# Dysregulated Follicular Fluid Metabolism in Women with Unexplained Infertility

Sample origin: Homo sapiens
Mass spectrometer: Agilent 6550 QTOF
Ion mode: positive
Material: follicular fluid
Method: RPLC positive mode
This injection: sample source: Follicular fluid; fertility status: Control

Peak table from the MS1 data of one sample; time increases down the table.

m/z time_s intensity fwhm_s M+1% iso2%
724.594 655 6.4e3 14 - -
828.540 655 4.8e3 21 - -
805.607 655 4.4e3 21 - -
779.591 655 2.9e3 12 - -
855.567 655 1.8e3 14 - -
830.559 657 2.0e4 17 49 -
594.573 657 6.4e3 14 - -
747.565 657 2.2e3 20 - -
738.529 657 1.9e3 10 - -
480.506 657 1.7e3 14 - -
281.222 660 1.3e3 17 - -
577.510 665 4.5e3 28 43 -
299.232 665 3.0e3 20 - -
551.496 665 1.9e3 17 - -
494.559 665 1.2e3 17 - -
339.285 665 1.0e3 20 - -
603.526 669 3.9e3 33 - -
579.525 669 2.0e3 16 - -
596.590 675 4.1e3 22 43 -
622.605 675 1.4e3 20 - -
552.425 675 7.7e2 16 - -
657.577 675 5.3e2 16 - -
627.527 678 7.2e3 26 - -
647.450 678 2.3e3 16 44 -
887.552 678 1.9e3 26 57 -
522.590 678 1.7e3 13 - -
624.620 678 1.3e3 13 - -
607.557 678 7.2e2 17 - -
980.266 678 6.7e2 13 97 -
863.551 678 5.1e2 19 - -
684.604 682 9.5e2 20 - -
467.403 685 1.4e3 39 41 -
550.620 685 1.1e3 17 - -
630.544 685 5.7e2 44 - -
381.309 685 3.9e2 13 - -
495.434 691 6.6e2 29 - -
723.723 691 5.1e2 12 - -
773.580 695 4.7e3 40 - -
751.754 697 6.9e2 16 - -
741.669 697 3.4e2 12 - -
